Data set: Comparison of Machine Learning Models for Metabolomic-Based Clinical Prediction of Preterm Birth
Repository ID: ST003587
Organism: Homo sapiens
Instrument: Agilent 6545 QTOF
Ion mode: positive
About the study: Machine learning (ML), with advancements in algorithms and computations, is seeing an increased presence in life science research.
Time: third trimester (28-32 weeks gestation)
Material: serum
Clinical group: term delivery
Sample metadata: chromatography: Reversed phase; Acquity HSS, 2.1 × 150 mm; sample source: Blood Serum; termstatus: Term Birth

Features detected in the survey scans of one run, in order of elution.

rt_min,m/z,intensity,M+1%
4.38,816.459,1.1e3,-
4.38,248.125,8.7e2,-
4.39,446.258,8.1e2,-
4.40,161.057,1.2e3,-
4.40,235.070,6.4e3,7
4.40,209.078,4.9e3,9
4.40,377.176,1.7e3,18
4.40,283.151,1.1e3,-
4.41,521.255,1.6e3,23
4.41,284.146,2.7e3,15
4.41,427.753,8.8e2,-
4.42,183.101,1.4e3,-
4.42,238.110,1.4e3,-
4.42,267.170,1.4e3,-
4.42,506.276,1.1e3,-
4.42,478.308,9.4e2,-
4.43,223.093,6.6e3,10
4.43,263.115,1.4e3,46
4.43,303.166,1.1e3,-
4.44,255.120,3.7e3,13
4.44,347.159,2.2e3,17
4.44,990.568,1.4e3,-
4.44,475.289,1.3e3,-
4.44,516.757,1.1e3,55
4.44,497.773,7.8e2,-
4.45,746.418,1.3e3,-
4.45,663.382,1.0e3,-
4.45,394.167,9.5e2,42
4.45,972.558,4.5e3,30
4.45,253.104,3.3e3,14
4.45,747.418,1.0e3,34
4.46,171.099,2.0e3,-
4.46,253.151,9.2e2,-
4.46,476.305,4.8e3,-
4.46,477.305,4.4e3,-
4.46,989.565,2.9e3,-
4.47,212.118,5.4e3,-
4.47,483.274,9.0e2,-
4.47,249.113,8.1e2,-
4.47,455.261,5.6e3,-
4.47,285.130,3.3e3,15
4.47,209.114,3.1e3,17
4.47,257.098,2.7e3,15
4.47,219.062,2.1e3,-
4.47,514.306,1.7e3,-
4.48,892.512,1.4e3,-
4.48,254.174,1.1e3,-
4.48,217.105,9.6e2,-
4.48,258.130,4.5e3,-
4.48,407.224,3.2e3,24
4.48,185.128,2.2e3,-
4.48,179.067,1.5e3,-
4.49,241.104,4.0e3,13
4.49,874.502,3.0e3,52
4.49,223.153,2.7e3,16
4.49,175.131,1.8e3,-
4.49,848.486,1.8e3,49
4.49,331.171,8.7e2,-
4.50,511.287,1.2e3,-
4.50,120.080,1.9e3,-
4.50,254.137,8.5e2,-
4.51,175.074,3.7e3,10
4.51,194.115,2.5e3,-
4.51,344.193,1.2e3,-
4.51,237.169,8.2e2,-
4.52,530.823,9.6e2,-
4.52,666.380,8.5e2,-
4.53,207.099,2.0e3,-
4.53,197.115,1.7e3,-
4.53,541.814,8.7e2,-
4.53,283.155,8.5e2,-
4.53,552.806,1.6e3,69
4.53,561.811,1.5e3,21
4.54,289.160,2.1e3,-
4.54,236.097,1.1e3,-
4.54,166.086,9.3e2,-
4.54,934.523,8.1e2,59
4.54,495.240,4.5e3,19
4.54,567.328,1.4e3,-
4.55,608.340,2.2e3,57
4.55,565.281,1.6e3,33
4.55,123.044,1.4e3,-
4.55,959.554,1.3e3,57
4.55,857.486,9.0e2,-
4.55,562.312,8.7e2,-
4.56,985.570,2.0e3,-
4.56,617.846,1.0e3,-
4.56,858.486,9.4e2,-
4.56,170.117,3.8e3,12
4.56,248.125,2.0e3,-
4.56,188.128,1.4e3,-
4.57,253.140,2.3e3,-
4.57,142.122,1.4e3,-
4.57,386.203,5.9e3,17
4.57,218.175,4.0e3,12
4.57,588.373,3.6e3,30
4.57,180.102,1.3e3,-
4.57,294.690,1.1e3,-
4.58,195.099,5.3e3,-
4.58,617.345,1.4e3,35
4.58,224.127,1.3e3,-
4.58,313.663,9.0e2,43
4.58,211.094,5.8e3,-
4.58,566.329,4.1e3,-
4.58,358.208,1.9e3,19
4.58,986.571,1.2e3,-
4.58,664.376,1.2e3,-
4.58,258.135,1.1e3,-
4.59,267.155,1.2e3,-
4.59,196.095,1.2e3,-
4.59,513.268,9.2e2,-
4.59,323.122,8.9e2,-
4.59,421.203,8.0e2,-
4.59,217.142,8.4e2,-
4.60,520.331,2.9e3,21
4.60,347.166,2.9e3,18
4.60,283.159,8.5e2,-
4.61,199.131,1.0e3,-
4.61,166.122,8.1e2,-
4.61,481.274,8.6e2,-
4.62,402.234,2.4e3,-
4.62,58.065,5.6e3,-
4.62,104.043,5.0e3,-
4.62,209.078,4.7e3,-
4.62,138.062,1.5e3,-
4.62,245.086,1.4e3,-
4.62,83.530,1.3e3,-
4.62,118.050,1.3e3,-
4.62,393.180,1.1e3,-
4.62,106.991,9.3e2,-
4.63,239.070,6.7e3,8
4.63,287.151,2.7e3,26
4.63,251.146,2.5e3,25
4.63,211.143,1.3e3,-
4.63,403.220,1.2e3,-
4.63,586.357,9.4e2,-
4.63,153.554,8.9e2,-
4.63,210.096,3.4e3,23
4.63,149.095,1.3e3,-
4.63,173.096,1.2e3,-
4.63,143.060,9.4e2,-
4.64,239.087,3.6e3,11
4.64,311.079,2.8e3,-
4.64,124.036,2.6e3,-
4.64,451.249,1.8e3,21
4.64,145.100,1.7e3,-
4.64,201.091,1.2e3,30
4.64,119.086,8.9e2,-
4.65,929.544,4.0e3,-
4.65,221.078,3.6e3,11
4.65,203.044,2.3e3,-
4.65,469.277,1.2e3,-
4.66,192.101,2.2e3,-
4.67,191.067,1.7e3,-
4.67,195.099,5.2e3,-
4.67,307.099,3.3e3,11
4.67,930.547,2.0e3,33
4.68,183.062,5.6e3,8
4.68,539.266,3.2e3,20
4.68,205.044,2.3e3,-
4.68,663.874,1.3e3,48
4.68,609.308,1.2e3,27
4.68,120.531,1.0e3,-
4.68,143.069,7.8e2,-
4.68,233.114,1.5e3,-
4.68,199.027,1.2e3,-
4.68,672.879,1.2e3,-
4.68,145.050,8.6e2,-
4.68,420.293,8.4e2,-
4.69,144.549,4.8e3,-
4.69,207.098,4.9e3,11
4.69,262.088,1.3e3,-
4.69,719.910,1.2e3,31
4.69,728.914,1.2e3,-
4.70,279.119,1.3e3,-
4.70,261.156,1.2e3,-
4.70,471.736,1.0e3,59
4.70,285.005,9.1e2,-
4.70,699.440,1.1e3,46
4.70,673.380,8.7e2,-
4.70,531.800,8.0e2,62
4.71,386.203,6.1e3,19
4.71,257.135,5.8e3,11
4.71,103.054,2.4e3,-
4.71,719.408,1.7e3,53
4.71,213.074,1.1e3,-
4.71,622.355,8.8e2,-
4.71,750.426,8.5e2,72
4.71,143.036,8.1e2,-
4.72,143.118,5.2e3,9
4.72,774.942,1.2e3,-
4.72,784.448,1.2e3,-
4.72,335.135,5.5e3,19
4.72,678.396,1.1e3,-
4.72,163.549,1.0e3,-
4.72,727.410,8.3e2,66
4.72,211.131,8.1e2,-
4.73,452.736,3.8e3,49
4.73,268.151,2.2e3,-
4.73,564.356,1.8e3,34
